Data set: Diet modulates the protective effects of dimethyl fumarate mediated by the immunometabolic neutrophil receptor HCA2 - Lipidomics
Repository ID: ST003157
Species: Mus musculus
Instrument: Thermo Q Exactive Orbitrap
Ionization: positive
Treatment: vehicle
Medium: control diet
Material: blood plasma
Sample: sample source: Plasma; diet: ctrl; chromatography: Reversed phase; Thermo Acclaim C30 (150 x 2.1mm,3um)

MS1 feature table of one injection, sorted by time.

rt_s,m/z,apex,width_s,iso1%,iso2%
1067,620.634,3.5e5,7,38,-
1067,698.643,3.5e5,11,45,-
1067,591.571,3.4e5,11,42,-
1067,630.616,2.9e5,11,46,-
1069,626.609,2.7e5,11,43,-
1071,741.600,9.5e5,11,49,11
1071,736.645,7.1e5,15,45,11
1073,804.684,4.4e5,25,57,17
1073,701.548,2.4e5,9,46,-
1074,861.657,2.5e5,14,45,-
1076,921.751,3.6e6,16,55,19
1076,830.698,1.7e6,23,54,-
1076,914.723,1.7e6,19,57,-
1076,916.796,1.4e6,16,61,-
1076,919.678,1.4e6,20,61,-
1076,683.594,1.2e6,9,39,8
1076,969.694,1.1e6,14,72,28
1076,881.759,9.1e5,12,57,19
1076,601.518,5.6e5,19,-,-
1076,888.707,4.7e5,9,57,-
1076,893.663,3.1e5,17,66,-
1076,643.601,2.6e5,11,50,-
1076,852.680,2.4e5,23,-,-
1076,682.670,2.3e5,11,40,-
1076,938.726,2.3e5,19,-,-
1076,884.708,2.3e5,17,-,-
1076,885.714,2.3e5,16,-,-
1076,937.726,2.2e5,16,-,-
1076,958.818,2.2e5,12,33,-
1076,704.652,2.2e5,15,54,-
1078,650.644,9.0e6,11,46,11
1078,1322.262,4.3e6,9,104,43
1078,614.623,2.2e6,9,41,10
1078,964.740,1.6e6,13,61,22
1078,1014.752,8.5e5,11,68,28
1078,1019.709,6.7e5,11,67,32
1078,740.612,3.6e5,9,-,-
1078,1333.230,3.4e5,7,101,-
1078,678.638,3.1e5,11,40,-
1078,709.693,2.6e5,11,46,-
1078,602.623,2.6e5,9,45,-
1078,264.268,2.2e5,9,-,-
1080,880.714,1.0e6,22,68,57
1080,688.599,7.4e5,11,45,13
1080,735.568,6.8e5,18,50,42
1080,944.575,2.2e5,9,50,-
1082,599.503,5.4e5,19,41,-
1082,958.749,4.8e5,12,63,-
1082,891.782,4.3e5,39,-,-
1082,963.705,4.1e5,11,-,-
1082,843.647,2.7e5,26,58,-
1082,1251.190,2.5e5,9,64,34
1084,895.735,2.7e6,39,58,-
1084,1307.216,5.7e5,14,91,50
1084,887.674,3.7e5,13,56,-
1085,657.579,4.3e6,10,46,10
1085,917.720,2.3e6,22,65,-
1085,869.720,9.0e5,43,77,-
1085,652.624,7.4e5,10,45,15
1085,617.586,6.4e5,8,41,-
1085,793.631,4.8e5,11,45,-
1085,817.607,3.5e5,9,54,-
1085,862.708,3.3e5,9,53,-
1085,635.597,2.5e5,9,43,-
1085,933.695,2.4e5,22,64,-
1087,891.704,2.2e6,13,63,-
1087,912.765,1.6e6,22,67,-
1087,886.750,1.4e6,11,63,-
1087,721.577,8.1e5,11,44,11
1087,699.595,7.4e5,10,43,13
1087,843.732,7.4e5,17,54,16
1087,788.676,4.7e5,13,43,14
1087,832.704,4.0e5,25,50,14
1087,907.679,2.3e5,13,64,-
1088,837.656,1.3e6,9,58,19
1088,846.694,1.1e6,21,51,16
1088,711.568,1.1e6,20,52,13
1090,863.672,3.3e5,12,40,-
1093,872.709,1.3e6,20,54,16
1093,1068.349,9.8e5,9,98,90
1093,932.734,4.9e5,9,61,-
1093,937.690,3.4e5,9,66,-
1095,961.667,2.0e6,12,75,25
1095,982.761,5.0e5,10,65,40
1095,1036.769,3.8e5,12,67,-
1095,1058.751,2.7e5,12,64,-
1097,990.753,4.3e6,10,69,26
1097,888.764,1.5e6,16,64,-
1097,856.714,9.4e5,19,66,-
1097,1014.788,7.1e5,12,75,-
1097,1203.334,6.9e5,10,98,62
1097,1011.683,6.6e5,10,62,35
1097,1202.334,5.2e5,10,-,-
1097,981.765,2.7e5,10,-,-
1099,995.709,3.3e6,10,66,24
1099,1040.766,1.2e6,9,75,25
1099,814.692,9.0e5,13,-,-
1099,1045.725,8.8e5,9,80,-
1099,819.646,7.5e5,9,62,16
1099,644.631,2.5e5,14,-,-
1101,674.641,2.4e6,10,48,11
1101,652.659,2.1e6,10,48,12
1101,864.707,9.5e5,19,59,-
1101,934.748,7.9e5,17,60,-
1101,939.704,7.8e5,16,-,-
1101,622.649,6.1e5,10,53,-
1101,634.649,4.1e5,8,45,-
1101,1016.764,3.9e5,8,73,-
1104,833.583,2.5e6,12,54,22
1104,854.676,1.3e6,12,59,-
1104,840.681,1.0e6,10,59,24
1104,855.743,9.8e5,17,46,-
1104,869.663,8.0e5,21,61,-
1104,853.680,7.9e5,12,-,-
1104,713.549,5.3e5,9,56,-
1104,846.730,4.0e5,11,70,-
1104,645.487,3.5e5,10,35,-
1104,862.748,3.5e5,17,-,-
1104,1470.265,3.2e5,6,-,-
1104,603.440,3.1e5,7,28,-
1104,817.691,2.8e5,9,62,-
1104,1740.315,2.8e5,6,119,83
1104,762.660,2.7e5,13,61,-
1104,868.709,2.7e5,15,-,-
1104,864.763,2.7e5,26,-,-
1104,767.614,2.5e5,11,52,-
1106,895.678,1.8e6,31,67,-
1106,1612.230,1.2e6,7,121,72
1106,777.617,4.6e5,9,53,-
1106,671.503,2.2e5,9,-,-
1108,941.803,3.9e5,19,-,-
1108,911.652,2.3e5,27,-,-
1111,686.641,3.1e6,10,49,12
1111,967.816,6.2e5,14,64,26
1111,1016.809,3.6e5,6,57,-
1111,1012.766,3.5e5,10,78,-
1111,1034.751,2.6e5,12,66,-
1112,646.649,1.6e6,10,46,10
1112,908.734,1.0e6,13,69,-
1112,913.689,9.2e5,10,56,-
1112,664.659,7.3e5,10,52,-
1112,990.790,6.4e5,10,67,19
1112,947.765,5.3e5,17,57,-
1112,942.808,4.4e5,19,-,-
1112,907.774,3.3e5,13,49,-
1114,987.682,4.7e6,11,68,33
1114,687.568,1.0e6,13,50,15
1114,1920.429,6.1e5,8,117,90
1114,822.729,3.7e5,9,51,-
1114,1635.359,3.0e5,7,-,-
1114,369.351,3.0e5,17,-,-
1114,709.552,2.4e5,11,44,-
1115,1016.767,5.0e6,9,73,27
1115,1021.723,3.3e6,12,66,26
1115,937.667,1.6e6,20,-,-
1115,1008.774,1.3e6,11,59,27
1115,1007.776,7.4e5,9,-,-
1115,1870.411,5.4e5,9,119,80
1115,1037.699,5.4e5,12,64,73
1115,958.761,4.8e5,18,60,-
1115,647.502,3.4e5,11,-,-
1115,899.712,2.5e5,9,-,-
1118,890.723,2.5e6,34,65,-
1118,943.813,2.4e5,18,57,-
1118,988.823,2.2e5,12,-,-
1120,738.660,6.2e6,11,47,14
1120,897.750,2.8e6,15,60,17
1120,923.765,2.4e6,14,66,18
1120,521.456,2.0e6,11,37,-
1120,914.779,1.4e6,23,58,-
1120,918.810,1.4e6,12,55,28
1120,601.518,1.3e6,23,40,-
1120,892.793,1.3e6,14,60,18
1120,1042.784,6.8e5,10,79,46
1120,915.703,5.3e5,18,-,-
1120,883.772,5.1e5,12,57,-
1120,1047.738,4.3e5,10,71,-
1120,819.648,3.4e5,20,-,-
1120,467.409,3.2e5,8,-,-
1120,857.757,3.1e5,19,-,-
1121,743.615,6.3e6,11,47,15
1121,717.599,4.0e6,13,46,12
1121,712.644,3.2e6,13,50,13
1121,919.739,1.8e6,23,58,-
1121,840.707,1.8e6,26,60,-
1121,845.662,1.6e6,22,51,-
1121,495.440,9.6e5,10,34,-
1121,1142.365,5.6e5,10,102,98
1121,759.590,3.8e5,8,-,-
1121,439.377,3.5e5,8,-,-
1121,858.762,2.8e5,13,-,-
1121,733.575,2.4e5,8,61,-
1124,938.671,1.0e6,18,37,12
1124,924.702,6.9e5,20,-,-
1124,1276.351,4.8e5,10,115,-
1124,887.651,4.5e5,15,-,-
1124,995.709,3.6e5,8,66,-
1124,990.750,3.4e5,10,-,-
1126,871.735,8.1e5,25,64,-
1126,960.764,7.1e5,17,-,-
1126,685.610,6.7e5,9,45,-
1126,965.725,3.7e5,13,-,-
1126,883.678,2.3e5,19,58,-
1128,863.672,1.7e6,10,55,-
1128,889.689,1.4e6,12,43,-
1128,769.630,1.4e6,18,55,15
1128,595.471,4.9e5,22,40,-
1130,858.717,1.8e6,12,51,-
1130,884.733,1.8e6,12,63,-
1130,888.764,1.6e6,23,61,-
1130,575.502,1.3e6,21,37,-
1130,934.758,5.5e5,35,-,-
1130,876.714,4.5e5,26,29,83
1130,851.671,3.9e5,8,-,-
1130,846.723,2.8e5,12,-,-
1130,1897.432,2.5e5,8,-,-
1130,444.929,2.2e5,141,-,-
1133,963.681,7.5e6,13,71,31
1133,1013.696,4.2e6,11,70,48
1133,984.774,3.5e6,11,45,19
1133,1872.425,3.3e6,11,143,87
1133,790.690,2.5e6,13,46,19
1133,764.675,2.2e6,15,52,15
1133,659.593,2.0e6,18,39,10
1133,1922.440,1.8e6,11,144,-
1133,1034.790,1.6e6,11,57,-
1133,795.645,1.2e6,26,57,20
1133,647.502,1.2e6,11,-,-
1133,1822.409,1.2e6,20,121,-
1133,636.663,1.1e6,8,55,-
1133,1033.793,8.9e5,11,-,-
1133,619.601,7.2e5,15,45,-
1133,645.486,6.8e5,8,45,-
1133,593.585,6.5e5,11,-,-
1133,654.638,6.4e5,11,44,-
1133,954.751,5.2e5,13,60,-
1133,1151.670,4.4e5,13,108,-
1133,1068.799,4.4e5,11,-,-
1133,1846.408,4.4e5,10,114,-
1133,1065.712,4.2e5,9,68,-
1133,1585.310,4.1e5,8,-,-
1133,909.693,4.1e5,33,-,-
1133,1558.295,3.7e5,9,106,-
1133,1219.654,3.7e5,9,51,-
1133,862.748,3.6e5,13,66,-
1133,927.732,3.6e5,9,-,-
1133,628.622,3.2e5,9,-,-
1133,980.767,3.2e5,9,-,-
1133,658.646,3.1e5,8,-,-
1133,1771.383,3.1e5,18,-,-
1133,828.706,3.0e5,19,-,-
1133,666.674,2.8e5,6,-,-
1133,1720.362,2.7e5,11,79,-
1133,802.690,2.6e5,21,-,-
1133,959.707,2.5e5,19,63,-
1134,983.779,1.8e6,13,-,-
1134,633.577,1.8e6,11,39,-
1134,1042.781,7.1e5,9,90,-
1134,637.611,3.6e5,13,-,-
1134,1156.886,3.4e5,19,75,-
1134,1032.684,2.8e5,13,-,-
1134,834.717,2.4e5,13,-,-
1137,1018.783,2.9e6,13,72,60
1137,1023.739,1.7e6,13,64,31
1137,685.551,8.0e5,13,55,-
1137,663.569,4.3e5,9,-,-
1137,1796.395,3.5e5,19,128,-
1139,866.722,7.7e6,35,61,-
1139,871.677,4.6e6,29,62,-
1139,896.739,9.5e5,22,-,-
1139,519.440,4.6e5,19,36,-
1139,869.729,4.4e5,9,-,-
1139,1746.381,3.7e5,15,122,-
1139,888.655,3.5e5,10,37,-
1139,660.664,3.4e5,12,-,-
1139,819.716,2.8e5,13,-,-
1142,816.706,7.1e6,19,58,15
1142,821.661,4.6e6,16,52,17
1142,913.666,1.9e6,13,61,28
1142,941.721,9.0e5,13,-,-
1142,700.657,3.6e5,9,-,-
1142,837.636,3.4e5,11,-,-
1142,1697.367,2.5e5,16,-,-
1144,910.697,3.9e5,24,-,-
1146,936.764,1.2e6,24,-,-
1146,1351.369,7.3e5,11,104,88
1146,1216.385,4.7e5,9,98,106
1146,1042.818,4.3e5,11,58,-
1147,930.752,2.2e6,15,65,-
1147,621.486,1.3e6,23,49,-
1147,904.736,1.3e6,22,53,-
1147,865.688,1.1e6,11,-,-
1147,935.708,1.1e6,16,54,-
1147,1848.424,1.1e6,16,145,-
1147,860.734,9.2e5,13,-,-
1147,1772.394,6.4e5,14,105,-
1147,855.726,5.7e5,18,-,-
1147,927.720,5.6e5,13,-,-
1147,1898.436,4.7e5,9,153,-
1147,980.768,4.1e5,15,82,-
1147,685.609,4.0e5,11,-,-
1147,859.678,3.8e5,31,-,-
1147,752.674,3.5e5,19,-,-
1147,521.455,2.3e5,9,-,-
1150,989.696,8.5e6,16,72,35
1150,1874.440,4.2e6,13,153,-
1150,1010.790,3.5e6,13,57,-
1150,1924.456,3.2e6,9,132,94
1150,972.781,2.5e6,13,-,-
1150,1009.794,1.8e6,16,-,-
1150,1041.710,1.3e6,11,53,20
1150,1044.794,1.1e6,18,73,-
1150,731.615,7.5e5,19,27,-
1150,1869.488,6.8e5,13,118,-
1150,1177.686,6.1e5,11,60,-
1150,1132.886,5.7e5,21,64,-
1150,671.502,5.5e5,11,50,-
1150,1919.500,4.9e5,9,-,-
1150,1950.472,4.1e5,10,104,87
1150,954.753,3.9e5,9,-,-
1150,953.748,3.7e5,13,-,-
1150,1058.701,3.6e5,11,-,-
1150,1313.662,2.8e5,9,-,-
1150,832.714,2.5e5,23,-,-
1153,735.567,1.2e6,19,69,18
1153,730.612,9.4e5,16,-,-
1153,545.455,5.9e5,12,37,-
1153,1049.755,4.8e5,16,61,-
1153,799.679,2.9e5,23,-,-
1153,884.777,2.6e5,9,-,-
1153,628.373,2.5e5,13,-,-
1155,847.677,9.1e6,16,55,15
1155,1824.424,4.1e6,15,134,-
1155,571.471,2.1e6,12,40,-
1155,1798.407,1.6e6,16,139,-
1155,547.471,1.4e6,12,-,-
1155,1748.392,1.4e6,15,108,-
1155,910.756,1.1e6,12,45,-
1155,863.650,7.0e5,12,57,-
1155,826.699,5.0e5,22,39,-
1155,1723.382,4.0e5,13,-,-
1155,1794.452,2.7e5,13,-,-
1155,1196.660,2.6e5,11,-,-
1157,939.681,5.0e6,21,74,-
1157,1774.408,3.5e6,15,113,-
1157,889.666,2.5e6,9,60,-
1157,960.775,2.4e6,19,51,36
1157,917.720,1.1e6,13,-,-
1157,899.763,9.0e5,7,-,-
1157,919.660,6.7e5,16,-,-
1157,919.852,6.1e5,15,-,-
1157,1819.471,6.0e5,12,143,-
1157,1770.459,5.4e5,9,-,-
1157,1040.803,4.1e5,16,-,-
1157,778.690,3.6e5,23,-,-
1160,912.763,2.6e6,15,61,-
1160,1725.400,2.0e6,26,-,-
1160,890.780,1.9e6,15,74,-
1160,891.705,9.4e5,29,-,-
1160,1467.003,5.9e5,15,98,-
1160,1449.977,2.6e5,15,-,-
1160,852.852,2.5e5,30,-,-
1162,1776.423,8.7e6,14,111,-
1162,1800.424,5.2e6,21,118,-
1162,1025.754,3.8e6,14,69,32
1162,1779.437,3.0e6,16,-,-
1162,1751.413,2.9e6,24,-,-
1162,1850.438,2.8e6,21,133,-
1162,1771.468,2.1e6,16,99,-
1162,937.772,1.3e6,18,-,-
1162,916.793,1.1e6,35,79,-
1162,1901.459,1.0e6,30,-,-
1162,1795.470,9.8e5,19,-,-
1162,885.693,8.7e5,37,60,-
1162,1239.645,6.2e5,16,-,-
1162,1845.485,6.0e5,23,135,-
1162,1171.659,4.4e5,16,-,-
1162,864.764,4.0e5,16,-,-
1162,383.329,3.8e5,29,-,-
1162,779.694,3.2e5,15,-,-
1165,1826.441,1.1e7,16,125,86
1165,877.727,8.1e6,16,64,25
1165,915.682,5.9e6,19,57,-
1165,647.502,3.5e6,14,50,-
1165,1821.486,3.4e6,14,99,-
1165,898.765,3.2e6,19,-,-
1165,880.738,3.2e6,19,60,-
1165,944.689,2.9e6,14,-,-
1165,956.767,2.6e6,16,83,-
1165,1153.684,1.2e6,16,59,-
1165,1426.386,8.4e5,8,-,-
1165,804.706,7.1e5,27,-,-
1165,961.723,6.8e5,14,73,-
1165,1008.686,3.9e5,19,-,-
1165,1293.404,3.9e5,11,-,-
1168,965.697,8.9e6,16,69,41
1168,1876.456,7.2e6,11,122,82
1168,948.781,5.3e6,16,-,-
1168,986.790,4.6e6,16,55,22
1168,985.794,3.3e6,14,-,-
